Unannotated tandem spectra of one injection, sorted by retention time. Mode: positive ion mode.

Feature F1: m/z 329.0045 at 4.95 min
98.9838 100
127.1119 12
130.0505 15
167.1045 16
174.9929 82
176.9991 13
183.1722 10
190.9612 10
251.0037 31
251.9992 12
254.0030 11
259.1355 12
275.1990 10
311.2268 13

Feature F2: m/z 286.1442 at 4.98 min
112.0753 7
135.0470 6
145.0563 3
151.1018 4
159.0458 4
171.0435 8
201.0567 26
202.0632 6
240.2332 34
241.2344 4
266.2560 8
267.1880 5
284.2190 4
286.1462 100

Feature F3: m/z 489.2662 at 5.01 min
125.0951 4
135.1145 4
151.1129 3
171.1376 4
220.1058 3
223.1695 3
233.1159 4
243.1296 4
305.1274 3
312.2463 3
431.2670 9
471.3435 4
487.3280 5
489.2662 100

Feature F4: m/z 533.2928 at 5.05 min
153.1357 91
167.0161 85
217.1026 73
243.1374 74
257.0989 68
281.1207 75
291.1883 90
307.2288 74
406.2363 66
433.2590 80
439.2579 68
475.2875 100
476.2757 70
479.2852 59

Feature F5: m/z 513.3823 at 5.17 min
85.0975 34
113.1348 39
138.1017 50
141.0586 31
151.0790 37
155.1814 64
183.0988 45
209.1221 32
217.2150 100
239.2068 34
256.2059 34
357.0836 32
478.3099 31
496.3319 33

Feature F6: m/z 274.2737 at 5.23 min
106.0085 42
135.1257 12
184.1817 46
191.9940 14
212.2054 38
227.1812 67
256.2672 100
257.2659 35

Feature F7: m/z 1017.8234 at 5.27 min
268.2629 100
269.2672 28
371.3263 61
372.3308 14
741.6449 47
742.6453 15
743.6566 7

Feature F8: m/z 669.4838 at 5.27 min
127.1136 6
167.1100 5
260.1745 6
262.1692 5
268.2685 11
290.2389 6
335.3018 17
351.1461 8
393.3115 100
394.3172 26
489.3412 19
571.3446 27
572.3467 7
589.3655 7

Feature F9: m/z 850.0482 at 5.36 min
227.9257 3
359.9538 3
451.9540 4
523.9464 4
543.9718 6
563.9634 6
655.9727 3
675.9750 9
808.0001 100
809.0034 16
850.0497 35

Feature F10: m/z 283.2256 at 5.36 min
97.0624 7
135.1177 4
139.0763 2
159.1185 4
167.1056 5
205.1918 5
243.2397 10
245.2245 4
268.2615 7
281.1628 5
283.2223 100

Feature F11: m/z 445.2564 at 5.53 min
90.0639 9
111.1185 7
152.1020 7
174.1361 8
208.1332 10
209.1498 7
277.1092 8
305.1724 8
305.2694 100
306.2680 22
335.1060 6
351.1545 9
385.2343 6
443.1984 7

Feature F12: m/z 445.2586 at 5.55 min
93.0683 11
151.0943 17
193.1203 7
195.1191 21
209.1254 8
209.1626 10
213.9832 8
259.1456 8
271.1251 8
305.2683 100
306.2694 22
317.0802 8
349.2971 42
426.2845 8

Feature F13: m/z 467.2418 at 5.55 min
151.1198 5
210.1462 5
247.1561 4
294.2239 4
327.2502 100
328.2534 10
407.2043 69
408.2108 18
423.1679 6
424.1802 7
425.1814 5
426.1774 6
445.1789 5
449.3085 5

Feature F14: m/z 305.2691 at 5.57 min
85.1013 4
89.0587 19
98.0980 4
107.0716 7
133.0849 15
134.0897 7
151.0978 100
152.1022 8
193.1185 4
218.1014 4
243.2259 7
259.1754 5
273.1883 9
305.2715 52

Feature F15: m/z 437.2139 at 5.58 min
165.1300 7
225.1150 5
235.1720 7
238.1423 11
261.1803 7
288.1414 6
323.2693 6
334.1429 7
357.1949 11
359.1859 29
400.2052 6
417.2753 7
434.2542 7
437.2141 100

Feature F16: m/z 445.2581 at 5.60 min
107.0853 3
151.0941 5
195.1208 5
199.2052 5
305.2697 100
306.2726 11
322.2265 3
349.2955 18
366.2966 4
366.3362 4
367.3285 4

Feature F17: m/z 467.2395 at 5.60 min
99.0443 7
101.0636 6
200.2033 7
317.2089 5
327.2511 100
328.2547 34
329.2585 7
344.2192 5
361.2291 9
385.2896 6
387.2479 8
407.2058 54
408.2120 14
423.1714 13

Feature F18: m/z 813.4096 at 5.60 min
327.2498 38
328.2499 11
407.2072 5
409.1933 4
429.1900 100
430.1934 18
431.1913 4
733.4497 31
734.4572 11
735.4474 7

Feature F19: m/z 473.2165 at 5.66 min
89.0619 2
167.0842 2
195.1165 2
199.1701 2
227.1968 2
239.1496 19
319.1323 4
353.2599 4
393.2542 2
393.3197 22
394.3220 3
395.3285 3
415.2681 3
473.2163 100

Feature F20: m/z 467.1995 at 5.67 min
133.0940 10
177.1096 10
181.1244 9
199.1703 22
203.1338 12
223.1739 11
273.1745 13
297.1559 10
317.1976 11
385.2903 16
387.2486 68
388.2509 11
405.2544 36
467.1995 100

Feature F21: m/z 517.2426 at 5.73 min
89.0586 3
133.0852 7
177.1102 4
272.2203 4
283.1762 12
397.2908 6
398.3066 3
413.2870 3
437.2869 3
437.3449 72
438.3496 19
515.2932 2
515.3734 2
517.2407 100

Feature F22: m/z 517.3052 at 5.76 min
89.0600 3
133.0872 11
177.1147 7
221.1413 5
243.2310 8
244.2318 4
283.1763 15
437.3483 100
438.3530 34
439.3551 5

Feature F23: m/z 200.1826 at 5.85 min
102.0989 27
114.0951 25
128.1107 100
129.1147 24
139.1131 48
142.1202 35
156.1429 24
163.1539 49
172.1614 25
181.1555 68
183.1005 23
183.1574 24
187.1143 37
196.1696 40

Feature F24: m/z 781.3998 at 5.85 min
133.0883 3
399.3577 3
443.2060 5
661.4456 11
662.4626 5
680.4621 7
681.4639 7
682.4496 3
693.9960 5
695.0000 4
701.5042 18
702.5128 7
703.5223 3
781.3983 100

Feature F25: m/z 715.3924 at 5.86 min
176.1191 9
277.2056 9
296.2998 10
323.1899 8
359.1858 20
360.1836 12
381.1677 66
382.1733 9
394.1622 10
421.3410 16
635.4352 100
636.4358 19
637.4408 8
677.4590 9

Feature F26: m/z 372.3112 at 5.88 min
93.0738 5
95.0827 6
97.0663 6
104.0724 39
104.9966 5
113.0954 7
122.0793 13
168.1073 5
200.1620 5
268.2645 25
269.2629 14
313.2288 8
370.2958 6
372.3066 100

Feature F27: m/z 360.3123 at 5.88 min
104.0722 47
105.0343 9
122.0825 15
137.0954 8
148.9862 37
149.0100 7
150.9424 7
150.9825 7
191.1525 8
248.1318 7
277.2274 8
296.2977 7
343.2183 12
360.3152 100

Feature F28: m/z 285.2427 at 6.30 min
109.1081 10
111.1180 10
126.1365 9
131.1068 10
165.1272 12
215.1552 9
223.1961 9
235.2006 12
243.2440 12
249.2185 17
254.2776 9
267.2304 35
268.2643 16
285.2452 100

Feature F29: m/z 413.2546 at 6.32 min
104.0770 1
133.0846 2
137.0303 1
151.0986 10
227.2047 1
231.0869 1
271.2589 1
277.2185 1
333.3001 22
334.3044 5
355.2430 1
396.4185 1
411.3183 1
413.2521 100

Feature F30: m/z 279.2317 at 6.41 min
94.0618 68
99.0820 98
107.0845 100
127.1112 66
133.1044 67
149.0950 82
151.1139 77
179.1411 66
189.1624 84
223.1698 70
243.2109 100
249.1906 79
261.2204 93
263.2392 74

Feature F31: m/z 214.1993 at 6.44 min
111.0844 56
115.0759 20
122.0878 51
128.0865 40
128.1070 100
129.1135 52
131.9729 32
140.1028 38
143.1235 39
155.0789 44
168.1355 48
171.1575 32
198.1861 29
214.1991 41

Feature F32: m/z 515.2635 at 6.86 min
107.0887 1
133.0869 2
189.1623 1
239.1463 3
255.2347 1
285.2834 1
395.3075 2
396.3203 2
411.3155 2
435.3678 16
436.3739 6
453.3536 1
513.3575 6
515.2646 100

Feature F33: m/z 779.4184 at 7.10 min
177.1095 1
281.2464 4
339.2884 1
659.4717 7
660.4749 2
677.4808 1
678.4839 2
679.4817 1
693.9899 2
699.5242 6
700.5253 2
776.4869 2
777.4843 3
779.4199 100

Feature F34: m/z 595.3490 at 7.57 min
283.2650 11
515.3925 100
516.3959 29
517.3979 7

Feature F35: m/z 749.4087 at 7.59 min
177.1104 1
309.1302 1
381.3083 1
405.2992 1
425.2896 1
629.4593 7
630.4637 3
645.4645 1
647.4644 1
648.4698 1
669.5107 2
670.5142 1
747.4957 1
749.4091 100

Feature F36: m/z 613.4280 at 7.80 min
101.0579 2
200.0593 2
211.1661 2
235.0905 3
242.2824 2
278.1720 2
295.1957 3
317.1754 2
363.1507 2
577.4744 2
598.4930 2
610.4521 2
611.4468 2
613.4260 100

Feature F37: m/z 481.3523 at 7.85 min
85.0275 8
192.1813 2
193.1203 3
223.2086 3
279.1261 3
300.2726 2
309.2842 3
315.2429 2
398.3260 2
463.3985 4
478.3328 4
479.3526 16
479.4223 3
481.3593 100

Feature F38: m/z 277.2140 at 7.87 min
107.0664 10
170.1022 13
230.1870 8
233.1352 10
240.2684 5
241.1387 7
243.1740 7
259.0895 9
259.1274 7
277.2163 100

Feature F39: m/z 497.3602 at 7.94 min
267.1130 8
307.2559 7
381.2754 65
382.2735 9
423.3049 10
433.4188 8
437.3342 10
439.3163 17
440.3188 13
480.4379 16
495.2618 8
495.3289 17
495.3658 33
497.3643 100

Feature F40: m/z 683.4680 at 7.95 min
140.0644 17
175.1175 16
219.0875 18
233.1774 21
311.2929 22
349.2736 18
381.1855 20
401.2136 16
467.2250 16
667.4949 16
681.4037 17
681.4695 29
681.5396 19
683.4708 100

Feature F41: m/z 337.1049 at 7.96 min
105.0686 4
131.0679 4
165.0520 3
171.1354 4
209.1929 3
239.0855 4
273.2668 4
291.2688 7
297.2793 5
298.2786 5
320.3084 4
335.1938 3
335.2865 3
337.1073 100

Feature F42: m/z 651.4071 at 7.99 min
117.0937 6
145.1221 6
175.1270 2
176.1346 3
323.2928 9
324.3011 3
337.1037 2
349.2679 2
369.2505 3
380.1547 2
648.4280 2
648.4776 4
649.4667 7
651.4092 100

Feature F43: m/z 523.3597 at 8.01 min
89.0640 3
159.1404 4
193.1274 3
200.1720 3
217.1813 3
265.1512 4
272.1844 9
441.3523 5
507.4308 11
520.3964 9
521.2840 3
521.3748 9
521.4214 5
523.3605 100

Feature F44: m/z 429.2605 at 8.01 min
118.0860 14
121.1034 11
167.0573 13
225.1835 12
296.2704 7
317.2452 7
360.0433 10
366.4081 9
382.1922 9
392.4183 8
410.4360 13
413.3468 13
427.3246 26
429.2630 100

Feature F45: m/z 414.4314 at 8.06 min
95.0832 18
109.1027 20
144.0999 12
209.0832 12
223.0911 11
301.1396 13
307.2532 17
310.3156 11
353.3034 16
378.4061 13
395.4014 18
396.4171 100
412.3157 23
412.4102 35

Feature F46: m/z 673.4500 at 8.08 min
232.2082 1
277.1876 1
309.1847 1
337.1041 2
393.3331 1
407.1891 4
408.1885 1
557.3370 1
615.4467 14
616.4487 2
617.4436 1
670.4536 1
671.4805 5
673.4494 100

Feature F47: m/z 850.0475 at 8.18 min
159.1156 5
248.9260 8
258.9745 5
337.9508 6
359.9322 5
523.9462 6
536.2973 7
563.9747 7
675.9817 14
808.0013 100
809.0247 9
810.0085 6
847.5829 5
850.0389 20

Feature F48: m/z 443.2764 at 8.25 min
83.0868 6
105.0722 6
111.1162 8
121.1026 8
125.0583 9
143.0739 7
181.1202 7
269.2619 8
359.0410 8
385.3121 8
424.4560 7
441.2315 6
441.3668 13
443.2818 100

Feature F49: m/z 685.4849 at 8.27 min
87.0441 2
289.2503 2
293.1576 2
335.2272 2
337.3120 1
375.1960 3
393.2617 1
399.2846 1
455.3634 2
458.3484 2
505.3247 2
683.4700 3
683.5418 2
685.4860 100

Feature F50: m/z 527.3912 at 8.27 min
86.0562 10
130.0848 10
173.0787 11
210.1093 8
223.1299 11
234.1509 9
240.0985 8
257.2563 11
329.1434 10
410.3730 9
509.3652 10
525.3925 25
525.4299 11
527.3888 100

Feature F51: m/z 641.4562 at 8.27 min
185.1301 3
209.1280 3
233.1752 3
255.1143 3
258.2695 3
283.2634 3
293.2062 3
349.2741 4
454.3673 3
606.4630 3
638.5876 4
639.4481 3
639.5168 20
641.4590 100

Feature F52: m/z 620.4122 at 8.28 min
191.0940 25
227.1345 33
227.2020 35
283.2754 25
287.9508 34
331.9516 23
337.3093 87
338.3140 32
347.2488 27
361.2091 30
393.9698 24
540.0014 23
618.4454 40
620.4078 100

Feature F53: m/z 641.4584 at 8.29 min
87.0493 3
123.0831 2
143.1101 3
177.1258 3
181.0828 3
199.1039 3
263.1242 2
283.2668 5
297.2846 2
343.1148 2
483.3770 4
638.4604 4
639.5208 16
641.4616 100

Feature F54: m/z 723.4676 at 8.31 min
91.0570 3
151.1077 4
192.1096 4
211.0882 4
287.1928 3
293.1700 4
337.2995 4
419.3242 5
468.4165 4
640.4299 4
720.4116 5
721.3994 4
721.4843 8
723.4662 100

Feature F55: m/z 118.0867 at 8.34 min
117.9780 12
118.0867 100
118.1248 27

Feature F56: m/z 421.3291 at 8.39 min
101.0696 67
141.0946 64
163.1422 65
191.1893 100
193.0919 66
203.0414 76
203.1742 71
207.0729 51
224.1056 77
226.2225 73
291.1024 47
327.3671 53
331.2679 72
419.2823 90

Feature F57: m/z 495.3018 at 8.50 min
109.0987 8
122.0363 7
163.1514 6
197.0785 11
219.1314 7
229.1437 7
247.1665 7
295.2310 8
332.2397 8
341.2961 8
461.4918 9
493.3575 11
493.4244 17
495.3004 100

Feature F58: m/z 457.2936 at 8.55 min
149.0545 9
173.1382 8
207.1435 10
267.2577 7
303.0892 10
347.1480 8
382.1600 7
423.3594 12
430.3205 7
439.4402 8
455.1947 7
455.2403 8
455.3354 9
457.2971 100

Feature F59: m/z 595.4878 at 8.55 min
90.0647 3
95.0487 3
112.0863 3
143.1050 3
293.2325 3
309.3274 9
310.3104 25
327.3442 4
349.2454 4
579.4780 3
592.4336 4
593.4398 4
593.5955 7
595.4872 100

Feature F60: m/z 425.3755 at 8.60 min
88.1015 36
105.0663 32
109.1034 36
149.1311 65
161.1360 35
221.1799 39
226.2108 100
287.2834 37
379.2166 38
380.4350 32
397.3885 42
407.3453 34
423.1867 46
423.2952 35

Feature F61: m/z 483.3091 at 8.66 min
89.0612 9
107.0920 14
113.0571 12
123.0806 11
181.0775 7
197.0833 8
253.1169 10
309.2820 8
310.2499 8
335.3191 10
481.2738 13
481.3524 10
481.4037 10
483.3058 100

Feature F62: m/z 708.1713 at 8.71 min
170.1932 13
175.0799 14
187.9719 12
291.2190 16
326.2726 12
335.1986 12
365.1265 12
371.0950 15
422.4447 13
705.4998 14
705.5662 21
706.5190 15
706.5698 30
708.1752 100

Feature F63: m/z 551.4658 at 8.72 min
89.0586 11
113.9591 11
201.1531 12
241.1910 12
263.0721 11
299.2610 27
299.2956 18
533.4379 13
534.4861 14
548.4730 16
549.3357 11
549.4410 19
549.4976 18
551.4626 100

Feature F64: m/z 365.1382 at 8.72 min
97.0958 7
175.1338 7
199.1195 6
265.1373 4
269.2438 5
293.1354 5
307.0736 3
307.1484 7
321.3150 6
348.1534 1
363.0806 4
363.1352 8
363.1732 6
365.1375 100

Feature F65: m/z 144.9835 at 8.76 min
121.9665 100
123.9661 12
144.9813 58

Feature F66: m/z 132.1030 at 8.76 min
86.0968 29
105.0726 15
115.0579 9
115.9670 18
132.1025 100

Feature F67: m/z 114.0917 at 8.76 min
84.0799 5
114.0910 100

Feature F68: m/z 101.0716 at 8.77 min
101.0703 100

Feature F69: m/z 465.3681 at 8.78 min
101.0693 23
125.0837 25
163.0793 18
207.1373 33
212.1755 24
251.2570 28
282.2704 21
283.0339 18
285.0191 19
297.0856 19
347.3270 19
377.3465 22
441.1426 18
465.3645 100

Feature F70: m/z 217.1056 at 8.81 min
217.1043 100
217.1541 16

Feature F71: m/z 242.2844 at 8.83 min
167.1429 11
242.2843 100

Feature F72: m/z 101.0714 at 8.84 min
100.0759 53
100.1103 63
101.0703 100

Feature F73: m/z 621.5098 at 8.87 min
115.1122 9
281.2444 5
289.9424 9
292.9197 5
311.2826 6
316.9446 5
329.9617 7
393.9749 9
413.9846 10
415.9754 6
540.0042 8
541.0118 7
619.3873 6
621.5064 100

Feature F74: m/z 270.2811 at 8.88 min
85.1003 77
115.0807 100
147.0687 73
211.1294 90
218.2090 56
235.1347 62
252.1577 61

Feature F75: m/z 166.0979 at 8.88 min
124.0884 41
166.0987 100

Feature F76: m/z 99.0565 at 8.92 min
98.0688 18
99.0557 100

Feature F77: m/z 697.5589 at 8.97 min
97.1047 5
113.0606 5
135.0441 3
146.1164 2
215.1183 3
227.2035 4
256.1859 4
283.2627 7
287.1662 3
297.1916 3
408.1878 3
660.5514 3
695.4674 4
697.5596 100

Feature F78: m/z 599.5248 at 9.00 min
99.0803 5
117.0935 8
124.0872 5
194.0571 6
219.2106 9
237.2257 6
253.2138 22
267.2343 12
268.2383 7
281.2486 100
282.2493 19
295.2649 9
309.2925 5
363.3148 8

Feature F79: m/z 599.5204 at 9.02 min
117.0876 5
133.0902 7
175.1357 9
195.1226 5
253.2167 22
254.2252 5
255.2414 5
257.2494 6
267.2287 12
269.2433 5
281.2488 100
282.2544 11
363.3120 6
599.5293 7

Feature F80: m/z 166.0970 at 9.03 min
107.0865 79
109.0690 100
124.0867 72

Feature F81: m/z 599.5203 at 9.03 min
85.1009 5
133.0862 4
213.2219 4
253.2175 23
254.2172 5
257.2523 5
267.2310 9
268.2306 7
281.2478 100
282.2513 26
283.2619 5
403.3145 5
431.3458 5
599.5208 8

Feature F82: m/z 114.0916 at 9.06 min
97.0653 12
114.0919 100

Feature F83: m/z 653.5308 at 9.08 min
102.0718 6
117.0927 7
123.0793 5
199.2096 5
215.1659 4
251.0447 9
284.2720 4
363.1755 7
367.2535 6
369.2878 7
475.2874 7
593.4863 4
635.4655 5
653.5292 100

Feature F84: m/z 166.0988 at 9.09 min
123.0435 17
124.0870 18
132.0638 11
153.1139 4
166.0968 100

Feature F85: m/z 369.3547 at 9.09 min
161.1309 51
175.1512 47
187.1460 34
203.1708 27
205.1033 26
215.1880 47
218.1950 35
229.1995 28
235.2607 27
285.0077 33
311.1752 25
356.0584 28
367.1399 33
369.3506 100

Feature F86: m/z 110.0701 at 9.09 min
110.0701 100

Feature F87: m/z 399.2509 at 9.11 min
93.0692 25
179.1439 23
195.1045 29
199.0727 54
211.1523 24
216.0871 21
237.1772 20
255.1466 22
283.1422 28
299.1603 100
323.1854 28
323.2979 20
380.2569 21
397.3397 22

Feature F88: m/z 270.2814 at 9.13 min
81.0685 12
97.0603 7
170.1189 3
191.1802 14
200.9570 6
211.0907 8
225.1846 15
233.1473 15
233.2253 8
253.2155 6
268.2694 8
270.2792 100

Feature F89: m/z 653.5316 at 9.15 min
97.0998 2
133.0845 2
173.1583 4
175.1296 4
231.1983 3
242.8601 2
291.2277 3
309.2289 3
426.3471 2
634.5474 2
636.5908 3
650.5974 3
651.6010 2
653.5295 100

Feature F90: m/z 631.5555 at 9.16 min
175.1320 9
227.2019 21
228.2104 6
233.1717 6
255.2313 100
256.2359 9
269.2471 79
270.2581 9
281.2488 6
283.2650 26
298.2795 5
323.2962 16
449.3776 6
451.3765 5

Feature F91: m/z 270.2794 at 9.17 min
95.0493 86
101.0569 85
103.0750 82
113.0589 88
135.1114 85
175.1526 83
176.1414 65
177.0916 100
181.0818 100
253.2097 71

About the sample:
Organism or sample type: Homo sapiens
MS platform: maXis
Preparation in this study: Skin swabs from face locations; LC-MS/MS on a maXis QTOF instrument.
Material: facial skin swab
Time: day 1, 4 hours after first use
Treatment: Colgate facial cleanser
Study: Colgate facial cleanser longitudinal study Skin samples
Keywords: Facial cleanser, skin, temporal
